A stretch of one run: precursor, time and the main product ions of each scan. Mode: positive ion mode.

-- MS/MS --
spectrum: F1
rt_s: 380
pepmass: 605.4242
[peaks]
605.4173,1000
597.8869,149
576.7985,170
557.7137,135
456.4948,153
405.2734,132
375.2464,153
371.2319,163
352.2450,267
264.1292,174
257.8495,181
188.0688,181
156.1725,156
148.0019,142

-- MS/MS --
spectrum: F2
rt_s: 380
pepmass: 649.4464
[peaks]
649.4523,1000
647.2215,371
546.3780,273
537.3828,399
447.4943,322
406.8737,273
377.1728,336
349.2889,259
338.9546,259
321.2438,322
317.2926,273
289.1942,343
270.1016,280
240.9226,308

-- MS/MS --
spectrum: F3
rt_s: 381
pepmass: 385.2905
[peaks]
385.2890,1000
382.9503,99
309.2919,130
309.1099,99
296.1573,99
284.8307,99
248.8774,127
229.0998,130
226.9148,94
217.1035,106
197.9732,94
163.9810,94
133.0619,101
133.0275,113

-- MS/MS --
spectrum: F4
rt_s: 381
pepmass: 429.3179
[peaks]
429.3150,1000
257.0892,212
251.9452,237
240.9194,217
196.1626,268
196.1012,242
175.1450,242
161.0933,303
157.1016,227
156.0755,268
145.0840,273
133.9796,222
131.0787,217
120.9788,217

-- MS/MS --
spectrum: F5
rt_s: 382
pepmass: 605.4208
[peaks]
572.5564,560
537.3951,1000
527.4509,621
475.1287,788
468.1823,515
387.8110,606
317.1755,667
260.9267,530
258.1211,621
231.0713,742
219.1745,757
194.9240,560
184.0642,773
175.9519,500

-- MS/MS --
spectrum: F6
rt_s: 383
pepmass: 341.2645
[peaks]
341.2657,1000
339.2478,432
297.1791,453
280.1741,463
266.8827,537
239.9381,568
224.1351,484
216.9791,442
212.1655,432
187.0630,421
185.9214,463
184.2101,442
184.1129,421
140.1450,474

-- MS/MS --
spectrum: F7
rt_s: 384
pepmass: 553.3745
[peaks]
551.3696,542
550.8259,419
522.1896,403
354.8613,380
349.8511,419
340.3170,922
334.7538,395
283.2646,1000
280.3009,395
221.0115,450
217.0965,419
123.1163,698
120.0678,434
102.0922,612

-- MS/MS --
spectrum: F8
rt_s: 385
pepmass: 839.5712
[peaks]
839.5773,1000
664.7428,189
537.3976,180
491.2954,224
451.4486,180
421.2025,211
415.8601,224
398.1768,202
396.8712,171
306.9794,175
294.1198,211
210.1844,175
161.0171,180
153.0715,167

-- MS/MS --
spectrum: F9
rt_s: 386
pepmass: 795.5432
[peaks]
795.5403,1000
761.5308,99
751.9435,102
694.1476,91
679.9105,124
605.8369,113
577.4110,97
537.4177,104
474.3877,104
413.8453,91
401.1731,93
307.0247,97
123.1207,108
107.9642,99

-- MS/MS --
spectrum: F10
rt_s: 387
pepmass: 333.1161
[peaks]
304.0880,190
252.8876,186
241.2687,407
227.0620,496
200.0623,202
200.0369,205
150.0189,446
149.0146,938
131.0737,198
122.0040,333
118.0507,453
109.0079,186
93.0572,1000
92.0521,329

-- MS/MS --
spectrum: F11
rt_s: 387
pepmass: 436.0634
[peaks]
291.9868,97
289.9883,147
264.9788,115
225.9475,94
207.9772,133
197.9808,190
193.9744,127
184.9835,299
183.9879,166
182.9836,477
180.9666,131
174.9865,275
172.9884,1000
168.0791,92

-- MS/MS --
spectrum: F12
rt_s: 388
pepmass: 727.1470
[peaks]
685.4392,332
487.0835,280
395.0398,336
292.9944,409
291.9923,578
290.9976,315
289.9898,840
263.9881,366
249.0260,362
247.0259,354
184.9808,556
182.9843,414
174.9858,379
172.9868,1000

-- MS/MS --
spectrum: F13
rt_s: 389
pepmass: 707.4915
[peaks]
707.4912,1000
682.7212,26
648.6812,23
537.3991,31
529.2404,23
525.2731,34
488.9248,24
456.7504,25
447.2379,29
332.8629,28
311.2803,24
252.2078,25
245.0586,26
184.0644,22

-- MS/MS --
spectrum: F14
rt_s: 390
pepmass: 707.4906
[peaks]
707.4892,1000
705.4606,52
699.8353,64
636.6025,64
635.2925,52
606.3862,45
491.0179,46
307.9359,45
288.9036,52
234.9974,58
221.0502,54
174.9478,44
159.1192,43
105.0435,45

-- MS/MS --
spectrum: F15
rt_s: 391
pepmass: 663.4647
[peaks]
663.4630,1000
661.5483,27
572.8799,21
551.3295,32
542.2678,25
526.4545,20
439.9972,20
431.7363,22
425.7440,22
419.4429,23
402.9643,19
318.0940,20
234.9997,24
202.9525,24

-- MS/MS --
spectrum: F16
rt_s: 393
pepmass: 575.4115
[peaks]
575.4118,1000
565.1603,37
560.8438,43
524.3517,43
483.9111,34
474.3351,33
467.1106,34
454.2053,37
453.2387,37
429.1722,37
421.3164,37
290.9161,37
205.0934,33
181.8915,37

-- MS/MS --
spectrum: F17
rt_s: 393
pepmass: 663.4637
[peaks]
663.4666,1000
661.2673,198
578.5444,188
551.3065,338
537.4034,343
482.2662,193
479.2201,184
451.8372,198
403.1284,179
392.1780,213
389.1841,242
262.9013,198
230.8626,242
179.0678,227

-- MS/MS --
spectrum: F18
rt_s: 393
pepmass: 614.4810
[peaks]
612.4138,573
561.5086,549
495.1932,646
469.8116,537
405.0128,561
386.1822,549
244.1898,646
221.1414,537
216.9849,598
192.0447,561
145.0504,1000
144.9642,573
133.0820,841
95.0503,598

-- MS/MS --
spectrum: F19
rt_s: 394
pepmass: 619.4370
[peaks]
619.4363,1000
611.3408,90
608.3817,136
589.3086,92
410.1605,90
403.1925,94
240.9601,154
212.0293,92
204.1084,100
186.9487,90
142.0506,108
140.9451,90
122.1046,108
68.8880,88

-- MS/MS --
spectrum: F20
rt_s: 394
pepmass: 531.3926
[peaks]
527.9633,548
523.7733,589
441.0254,644
399.0189,630
370.0441,548
349.1960,740
338.6798,589
324.3191,616
249.1563,644
218.0769,753
202.0011,671
143.0153,1000
139.0702,671
121.0183,561

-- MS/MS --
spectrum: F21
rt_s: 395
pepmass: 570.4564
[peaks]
432.9702,527
368.8772,567
349.9142,527
309.2011,716
300.9413,554
289.0757,635
261.3000,473
239.1495,514
219.7673,527
200.1271,567
197.9369,703
177.1077,1000
133.0860,784
91.0912,676

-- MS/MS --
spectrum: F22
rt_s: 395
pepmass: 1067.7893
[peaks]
555.3649,248
554.4005,358
553.3843,1000
552.4009,276
539.3832,268
538.3915,268
537.3837,439
370.9406,171
355.8028,268
343.2261,211
314.1774,195
313.1801,463
305.3493,175
107.9662,179

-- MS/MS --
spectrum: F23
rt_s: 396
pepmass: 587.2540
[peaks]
587.2489,482
560.2493,241
421.2096,209
268.9967,205
255.0696,236
254.0565,327
212.8644,205
203.0063,236
168.0764,227
167.0732,391
136.0214,255
126.1333,259
105.0447,1000
77.0457,286

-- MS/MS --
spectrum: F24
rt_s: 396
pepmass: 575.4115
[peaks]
575.4120,1000
569.0843,136
462.0092,130
429.3944,97
429.2871,123
393.2109,97
355.2805,117
239.9439,112
232.0281,102
222.1279,97
220.9370,115
190.8933,128
189.1209,107
167.1231,138

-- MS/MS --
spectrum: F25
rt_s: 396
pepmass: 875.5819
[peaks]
694.1197,104
539.3904,226
538.3898,301
537.3918,1000
423.3201,87
410.0550,92
385.1615,92
363.1840,127
362.1726,267
361.1740,807
315.0024,101
211.1053,87
189.1233,87
101.0769,82

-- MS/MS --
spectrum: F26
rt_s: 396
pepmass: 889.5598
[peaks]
540.7761,65
539.4531,58
539.3885,193
538.3948,379
537.3933,1000
529.9537,58
500.2863,68
374.2964,70
372.2878,63
371.1469,62
315.1720,68
157.1046,77
146.1214,75
117.0702,62

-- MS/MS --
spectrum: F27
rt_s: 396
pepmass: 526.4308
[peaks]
524.8479,667
485.3740,679
477.2694,654
398.2473,506
370.1583,531
369.1604,593
357.2077,543
283.1633,519
258.9112,506
250.1882,642
209.1291,568
183.0016,494
133.0847,1000
89.0641,617

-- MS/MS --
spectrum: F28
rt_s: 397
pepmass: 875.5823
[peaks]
693.4494,114
540.4196,108
539.4038,374
539.3976,211
538.7327,95
538.3956,568
537.3928,1000
502.4885,125
362.1800,394
361.1759,654
291.9728,97
289.8307,129
262.1434,92
189.1276,118

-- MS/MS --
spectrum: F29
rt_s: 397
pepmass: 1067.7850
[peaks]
810.0765,153
635.8781,142
555.3927,193
554.3802,507
553.3776,1000
538.4058,148
537.3885,187
534.8591,145
314.2225,169
313.1760,319
296.8668,124
264.2035,124
263.1987,148
200.1044,148

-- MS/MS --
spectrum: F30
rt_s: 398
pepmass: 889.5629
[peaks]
886.6988,135
714.7542,150
539.3970,263
538.4694,165
538.3970,220
537.3864,1000
469.0871,162
376.3250,147
372.2064,138
335.9270,144
267.7221,128
263.2047,135
245.0177,125
207.1623,128

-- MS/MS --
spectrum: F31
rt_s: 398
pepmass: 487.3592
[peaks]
487.3562,1000
435.3712,53
407.2269,37
403.1723,38
390.7523,39
350.2491,41
344.1151,45
324.8640,49
308.2567,39
305.1503,72
251.9957,41
163.0317,39
160.1020,38
149.0983,38

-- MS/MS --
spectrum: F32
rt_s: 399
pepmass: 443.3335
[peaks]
443.3326,1000
388.3285,34
333.8981,40
287.8349,34
261.1269,70
234.9999,34
216.9730,34
209.0804,37
198.1272,39
198.0964,34
172.9105,34
143.0033,43
141.0133,34
139.8364,44

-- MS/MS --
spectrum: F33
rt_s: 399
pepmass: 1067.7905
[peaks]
557.0274,186
554.3858,613
553.3850,1000
538.3965,261
537.3953,451
454.1374,198
410.8135,166
370.9365,174
314.1731,273
313.1823,451
310.0029,170
283.0799,162
263.2209,206
226.9418,202

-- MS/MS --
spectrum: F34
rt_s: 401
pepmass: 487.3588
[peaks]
442.2382,714
432.1586,714
399.8422,464
384.3460,482
373.3709,625
327.2325,607
326.1496,536
289.2855,696
279.1621,804
248.8838,839
247.1097,750
206.9275,804
203.0944,661
128.9500,1000

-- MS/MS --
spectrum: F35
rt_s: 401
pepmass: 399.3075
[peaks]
399.3041,1000
343.9713,78
338.2367,63
332.6955,100
329.0028,65
327.1605,69
324.0108,83
305.1058,69
244.1525,78
171.0781,128
162.9631,70
158.0861,61
150.0892,63
131.0719,67

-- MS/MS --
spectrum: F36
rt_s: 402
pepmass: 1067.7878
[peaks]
555.2596,243
554.3948,279
553.3823,1000
552.4264,173
540.3928,169
538.3926,256
537.5094,176
537.3897,299
500.1758,156
351.9648,183
327.9242,153
313.1823,934
287.1499,173
259.9182,159

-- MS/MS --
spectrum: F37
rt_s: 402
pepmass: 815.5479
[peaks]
539.4308,175
539.3925,152
538.3894,346
537.3945,1000
531.5502,172
517.7322,178
510.2776,136
302.1405,133
299.3171,155
289.1637,194
257.9773,123
227.2028,159
203.1342,123
115.0697,230

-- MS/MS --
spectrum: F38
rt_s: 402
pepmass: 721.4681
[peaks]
721.4755,1000
638.1892,289
538.4175,310
537.3768,416
438.2750,310
390.2097,331
388.2581,394
381.7361,296
334.8883,289
332.1367,296
190.1737,303
170.9636,331
133.0872,387
129.9873,324

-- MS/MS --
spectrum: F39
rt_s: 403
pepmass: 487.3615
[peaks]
487.3587,1000
485.3395,111
485.2606,114
471.3444,104
445.8620,92
443.2014,104
429.2753,152
349.8321,104
335.1578,111
283.9781,114
248.9089,109
240.1785,111
124.0765,104
111.1137,123

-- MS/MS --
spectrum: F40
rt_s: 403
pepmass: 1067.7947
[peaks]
1023.9462,137
847.5378,123
555.3944,197
555.3806,151
554.3881,521
553.3875,1000
544.8389,140
540.3998,126
538.3794,186
537.3849,570
352.9026,131
313.1773,857
263.2129,156
240.9720,134

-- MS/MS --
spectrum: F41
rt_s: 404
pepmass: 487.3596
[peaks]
487.3583,1000
485.3441,145
483.4074,126
483.3286,156
457.1920,118
372.2446,134
359.1705,160
348.2589,168
289.1769,130
275.1492,168
263.8282,160
253.0172,198
234.0762,130
107.0580,256

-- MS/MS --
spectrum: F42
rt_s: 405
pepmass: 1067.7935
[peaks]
580.2687,140
556.4085,137
555.3688,207
554.3885,327
553.4550,110
553.3824,1000
537.3837,392
471.1238,112
345.8450,110
315.1696,162
314.1857,185
313.1775,531
269.9019,117
263.2078,130

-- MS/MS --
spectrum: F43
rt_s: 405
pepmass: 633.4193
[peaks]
633.4140,1000
588.4337,224
537.3843,213
529.3634,224
398.2038,262
373.1861,235
271.9921,213
252.0588,229
249.9618,213
223.9412,224
205.9264,213
200.1466,328
184.8886,229
162.9808,262

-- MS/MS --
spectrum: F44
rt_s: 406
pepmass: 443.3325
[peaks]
443.3307,1000
441.2217,82
440.1353,86
438.7418,91
411.8632,110
348.7868,117
321.8147,84
288.2944,93
283.2843,84
280.1707,100
234.9877,128
181.1594,96
170.9245,79
121.0314,98

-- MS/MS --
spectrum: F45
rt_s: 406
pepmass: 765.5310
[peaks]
765.5284,1000
625.1629,85
622.7019,87
539.3845,97
537.3932,143
532.3351,87
293.1815,83
288.9301,117
274.1038,99
255.1272,83
242.1072,95
179.8491,87
179.0013,93
158.9707,117

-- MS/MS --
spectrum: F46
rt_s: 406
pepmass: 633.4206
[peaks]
631.3041,800
563.3968,745
455.2240,764
405.1451,672
404.3122,764
350.0742,727
300.2751,672
292.0205,709
272.1302,727
268.9677,800
256.0563,672
249.9745,800
234.0946,1000
187.9569,672

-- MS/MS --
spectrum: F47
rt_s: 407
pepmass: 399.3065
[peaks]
399.3043,1000
376.1957,155
296.9666,172
285.1637,132
285.0898,118
280.7676,115
240.1541,113
237.1225,124
234.9880,113
224.1323,110
213.8738,104
179.0334,115
119.0862,124
69.0517,127

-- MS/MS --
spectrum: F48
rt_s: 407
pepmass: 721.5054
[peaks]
721.5042,1000
649.3911,56
627.0710,78
541.4070,65
537.3836,64
529.8037,51
525.2974,78
392.3243,58
388.1565,67
383.1884,51
268.8472,78
208.9137,55
180.1670,62
177.0230,53

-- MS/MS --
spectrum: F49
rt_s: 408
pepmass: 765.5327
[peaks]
741.4628,691
538.3781,662
537.3888,1000
512.1141,765
455.1140,544
429.2634,544
428.2001,662
345.9012,618
333.1825,588
250.1699,588
250.0881,529
249.1582,838
198.1218,720
193.0807,529

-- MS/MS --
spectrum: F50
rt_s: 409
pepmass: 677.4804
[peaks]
677.4774,1000
619.3832,43
539.3860,39
538.3956,62
537.3917,68
403.1940,40
384.8220,51
377.2459,42
283.1334,38
231.9009,40
184.8832,46
181.9504,43
181.0495,39
164.0701,42

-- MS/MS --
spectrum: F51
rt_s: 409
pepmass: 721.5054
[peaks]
721.5022,1000
718.3397,129
579.2049,106
538.3976,162
538.2845,159
523.0760,129
490.8315,153
371.2507,109
312.9042,124
222.9654,106
212.0725,115
197.9311,121
138.9621,115
123.0807,115

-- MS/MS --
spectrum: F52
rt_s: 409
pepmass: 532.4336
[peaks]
385.1660,254
253.0046,264
239.1554,239
234.9869,269
215.1152,299
162.9808,383
143.0155,1000
133.0504,264
132.0878,234
125.9100,234
119.0830,318
119.0165,239
115.0218,249
104.9973,607

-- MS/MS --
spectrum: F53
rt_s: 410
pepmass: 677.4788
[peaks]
677.4763,1000
656.4075,46
625.4205,46
621.9063,47
598.3578,46
537.3925,118
524.3507,55
481.2456,51
480.8676,44
455.1552,47
357.1548,44
221.0020,46
133.0800,51
57.9379,48

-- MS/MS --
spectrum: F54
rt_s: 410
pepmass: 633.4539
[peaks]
633.4495,1000
529.6098,36
437.2230,85
425.1852,35
385.1708,47
357.1624,31
269.0814,33
232.9536,32
217.9824,39
165.0964,34
165.0197,31
162.9323,32
158.9579,32
109.0586,35

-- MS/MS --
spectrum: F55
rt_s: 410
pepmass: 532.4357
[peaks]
352.2069,409
329.2188,354
291.8363,378
273.1551,354
252.1312,394
236.9134,449
234.9970,378
234.9805,417
216.9765,740
144.9642,378
143.0164,1000
138.1794,433
104.9988,441
93.9377,433

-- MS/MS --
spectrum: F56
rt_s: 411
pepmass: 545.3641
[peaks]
542.3970,1000
421.1686,797
411.6645,729
405.1163,864
403.4634,780
402.3288,763
364.8011,729
331.1079,915
329.0942,712
302.0811,729
231.9916,763
216.9846,881
180.9229,898
159.9406,746

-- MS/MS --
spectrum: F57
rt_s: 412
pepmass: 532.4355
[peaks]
404.2357,280
403.1799,274
339.3500,280
329.2118,263
267.1783,251
266.9343,349
236.9902,234
216.9820,257
143.0172,617
137.1287,263
115.0239,1000
107.0498,332
106.9962,383
104.9993,377

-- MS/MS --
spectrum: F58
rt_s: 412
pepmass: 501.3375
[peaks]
501.3389,1000
499.7835,145
496.9398,165
472.6758,141
467.3123,172
404.7802,138
277.1369,209
237.1496,175
231.1679,141
217.0520,148
202.1112,135
200.0255,151
191.9480,135
104.0642,135

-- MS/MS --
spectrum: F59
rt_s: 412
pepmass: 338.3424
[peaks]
255.1682,483
234.9957,1000
230.9924,571
216.9817,483
198.9347,549
196.2098,439
162.9704,439
153.1279,483
150.9583,461
144.1432,637
140.1424,626
121.1057,461
112.0893,494
110.9794,539

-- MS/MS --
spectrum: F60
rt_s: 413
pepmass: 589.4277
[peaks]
589.4253,1000
507.2789,24
415.2230,21
393.2058,76
306.1624,22
283.1841,21
256.2062,23
250.0961,33
247.1760,22
233.0788,22
189.0967,22
183.0962,28
168.9579,23
135.0462,25

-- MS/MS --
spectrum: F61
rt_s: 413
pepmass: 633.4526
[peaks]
633.4482,1000
453.7520,92
393.0815,106
385.1743,95
349.1031,99
332.1587,99
286.0752,97
274.1469,92
273.0473,102
195.0882,99
187.9164,95
162.8819,104
147.9293,95
139.1125,102

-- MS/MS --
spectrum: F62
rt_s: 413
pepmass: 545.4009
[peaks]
545.3994,1000
329.1062,82
303.0617,67
232.9998,58
220.9730,58
220.9345,60
216.9821,61
190.9624,60
182.9724,64
155.0652,81
155.0107,67
140.1451,75
119.0905,58
96.9695,72

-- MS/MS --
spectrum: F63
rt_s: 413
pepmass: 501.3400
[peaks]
501.3408,1000
499.3752,173
433.1994,186
331.1039,190
317.1829,148
284.1126,122
278.1490,165
273.1394,139
200.8684,118
184.8889,165
174.9950,160
174.0852,173
160.0846,160
121.0118,194

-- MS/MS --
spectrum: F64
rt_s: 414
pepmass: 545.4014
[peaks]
545.4014,1000
418.0102,27
349.1807,29
333.0990,32
329.0977,24
316.2090,31
294.9431,24
286.1124,24
273.9691,27
219.0099,34
200.9503,32
195.9371,25
180.9448,54
161.9714,28

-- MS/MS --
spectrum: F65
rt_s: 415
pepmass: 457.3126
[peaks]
457.3138,1000
415.1543,171
399.4011,176
329.9461,176
329.1187,180
320.0786,167
263.9775,225
257.8242,203
185.1218,198
149.1374,198
149.0596,261
146.0977,203
127.0204,194
86.9117,180

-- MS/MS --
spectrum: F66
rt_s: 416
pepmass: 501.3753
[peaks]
501.3754,1000
499.3351,40
463.1702,41
412.3200,31
370.9406,33
368.3156,38
355.1924,35
341.7491,31
305.1628,52
290.0174,46
270.9955,30
246.8064,31
246.0690,30
169.1002,36

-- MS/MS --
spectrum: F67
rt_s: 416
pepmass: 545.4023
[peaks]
545.3989,1000
543.2933,86
521.1892,95
509.1499,95
504.2931,95
469.1134,84
418.2093,95
397.2200,91
331.1316,119
245.0180,86
222.9776,109
218.9950,126
180.9406,129
146.9264,93

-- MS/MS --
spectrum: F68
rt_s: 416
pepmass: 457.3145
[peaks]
409.2380,678
405.1814,875
400.0932,714
389.0156,821
325.7474,589
296.2021,839
247.2475,803
228.1670,678
218.8654,1000
209.9506,643
198.9884,625
189.9433,768
133.0873,589
123.1140,1000

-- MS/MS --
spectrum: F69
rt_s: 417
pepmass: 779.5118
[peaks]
779.5126,1000
750.9938,288
609.3838,288
574.3490,228
537.4359,288
537.3848,266
369.2329,299
310.9185,239
267.0876,207
266.0997,272
245.0678,283
181.0872,245
180.9613,304
160.0342,299

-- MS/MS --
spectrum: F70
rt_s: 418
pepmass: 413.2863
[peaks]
413.2828,1000
410.4391,250
401.2170,240
362.1574,207
351.1331,212
331.2019,192
302.1166,212
287.6868,207
255.8210,260
253.2774,255
246.0162,212
230.0773,236
229.0670,216
120.0918,231

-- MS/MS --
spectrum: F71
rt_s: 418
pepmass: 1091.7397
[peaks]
580.3306,212
579.3325,370
578.3332,216
577.3344,1000
541.2729,90
412.1494,144
411.1399,89
410.1481,124
409.1451,473
250.0504,90
242.9530,303
240.9578,279
157.8787,87
148.8313,89

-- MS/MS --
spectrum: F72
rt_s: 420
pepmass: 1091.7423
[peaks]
580.3386,264
579.3342,528
578.3347,385
577.3311,1000
537.3988,74
528.5822,80
520.5999,75
517.1631,71
411.1461,172
410.1480,179
409.1437,264
244.9577,103
242.9578,209
240.9574,255

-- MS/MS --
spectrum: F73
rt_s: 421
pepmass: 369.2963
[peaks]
369.2964,1000
349.1669,209
296.2368,199
289.1473,188
267.1239,209
254.1590,278
250.1482,225
229.0762,225
189.9957,241
185.1220,215
165.1738,225
143.0775,283
142.0651,267
107.0831,209

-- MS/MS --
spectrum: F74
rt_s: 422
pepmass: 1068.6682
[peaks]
556.2728,27
555.3546,33
555.2610,102
554.3781,33
554.3613,51
554.2564,456
553.3762,74
553.2543,1000
551.4049,34
538.3912,40
537.3950,44
419.1720,22
313.1689,26
285.1067,22

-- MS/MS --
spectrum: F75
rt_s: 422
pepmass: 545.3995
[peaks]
545.4033,1000
332.1125,473
330.1164,317
329.1105,461
321.1585,305
290.0345,287
263.0146,293
249.0304,335
235.9838,287
181.9320,281
146.9482,293
133.0638,467
124.1143,371
119.0876,928

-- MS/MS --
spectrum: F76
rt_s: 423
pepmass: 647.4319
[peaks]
647.4326,1000
624.3777,151
573.0146,146
545.3370,160
537.3881,183
455.0335,160
450.9678,166
447.9736,163
389.9747,166
363.9725,186
362.9671,206
361.9678,251
360.9633,346
286.1427,183

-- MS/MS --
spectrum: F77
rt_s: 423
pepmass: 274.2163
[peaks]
274.2160,889
272.1960,126
259.1943,706
258.1855,1000
245.1723,195
244.1665,108
243.1631,110
230.1485,122
227.1609,120
192.0503,70
191.1467,77
184.1105,79
165.0712,70
47.9063,83

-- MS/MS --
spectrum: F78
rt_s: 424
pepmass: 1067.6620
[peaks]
556.2697,40
555.3595,63
555.2527,129
554.2580,562
553.3792,146
553.2542,1000
552.9718,39
538.3945,102
537.3961,191
532.3170,38
419.1771,92
345.8936,35
327.0850,35
131.0857,37

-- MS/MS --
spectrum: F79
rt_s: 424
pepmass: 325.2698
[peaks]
237.0948,401
222.9894,496
203.9634,380
197.0250,314
186.1304,343
180.9454,1000
165.0891,336
162.9331,985
160.9343,380
157.0094,336
120.9252,314
116.9326,328
101.0290,416
98.9730,314

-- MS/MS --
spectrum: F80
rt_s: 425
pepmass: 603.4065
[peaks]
603.4041,1000
601.3803,179
569.4747,128
538.3912,302
537.3865,687
335.1616,142
268.9319,131
253.0491,157
239.1034,128
219.1717,128
217.0553,125
216.9849,134
178.9827,162
144.0932,125

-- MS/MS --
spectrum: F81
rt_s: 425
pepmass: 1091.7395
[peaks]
581.3727,70
581.3265,100
580.3357,180
579.3348,239
578.3377,266
577.3333,1000
577.2568,83
537.3889,88
411.1384,141
410.1497,101
409.1423,349
242.9561,111
240.9555,308
161.0319,74

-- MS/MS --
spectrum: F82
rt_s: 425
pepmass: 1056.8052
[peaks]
541.3969,32
540.3951,135
539.3952,542
538.3973,818
537.3926,1000

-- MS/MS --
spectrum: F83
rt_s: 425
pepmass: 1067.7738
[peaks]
930.7788,205
556.3679,191
555.3669,427
554.3796,354
554.2615,382
553.3731,636
553.2511,1000
551.4414,223
551.4049,504
537.4042,405
484.3449,195
327.1462,191
226.9480,209
140.0720,200

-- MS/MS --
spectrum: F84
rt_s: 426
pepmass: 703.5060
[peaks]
703.5085,1000
694.4357,344
591.3761,539
537.4007,539
511.2764,320
479.2587,500
338.3430,500
335.1288,336
234.9939,336
204.1710,352
169.0225,445
158.9658,344
156.9296,336
121.0511,336

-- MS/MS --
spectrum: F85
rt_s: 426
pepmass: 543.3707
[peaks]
331.1119,383
329.1077,659
247.0280,369
247.0066,406
245.0155,332
240.9584,393
222.9895,393
204.9720,327
202.9658,481
190.9401,406
183.9413,332
166.9493,365
164.9290,430
162.9344,1000

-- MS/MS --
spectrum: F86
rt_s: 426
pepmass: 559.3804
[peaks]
559.3824,1000
557.6482,133
556.8636,155
474.3442,116
393.3893,119
378.1361,99
372.9828,104
326.9771,124
277.1142,110
250.7873,99
208.1750,121
183.1151,102
181.0551,116
163.1513,150

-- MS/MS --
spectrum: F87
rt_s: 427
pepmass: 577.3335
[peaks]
575.3552,228
559.3792,239
410.1526,321
409.1456,1000
277.1275,239
264.2328,212
242.9629,315
241.9596,234
240.9618,391
186.9515,255
170.9328,212
165.0253,277
163.0420,207
104.9985,228

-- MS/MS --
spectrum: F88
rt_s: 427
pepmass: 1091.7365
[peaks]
581.3514,69
580.3315,248
579.3290,619
578.3328,505
577.3304,1000
539.3848,53
537.3911,75
422.7888,66
412.1404,79
411.1332,129
410.1549,105
409.1456,289
242.9561,99
240.9573,193

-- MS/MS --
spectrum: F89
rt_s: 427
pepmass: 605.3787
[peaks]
603.4630,268
603.4127,342
540.4052,225
540.3699,165
538.3945,424
537.3969,1000
493.2913,156
299.0728,156
235.0550,199
211.0740,160
163.9429,216
138.1470,173
133.0873,160
115.8868,186

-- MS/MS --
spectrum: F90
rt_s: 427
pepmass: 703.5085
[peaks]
703.5162,1000
701.4609,277
700.4650,554
636.3205,270
634.3187,297
591.3861,459
539.3872,439
538.4111,277
537.3953,304
437.7754,277
325.7223,324
264.9160,257
191.0477,304
184.9430,270

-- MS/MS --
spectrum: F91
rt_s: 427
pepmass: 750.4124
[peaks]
748.5195,404
713.4442,340
712.3855,309
711.3807,383
710.3671,745
709.3805,612
695.3355,287
537.3960,1000
418.1605,266
383.3558,261
331.1546,298
223.0925,271
219.0952,277
80.8854,351

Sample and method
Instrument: maXis
Study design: A library of known pharmacologically active compounds was pooled by plate row and analysed by LC-MS/MS to build reference spectra for a spectral library. Each run holds a pool of compounds from one library stock plate, with no biological comparison.
This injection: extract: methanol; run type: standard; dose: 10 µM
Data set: NIH Pharmacologically Active Library
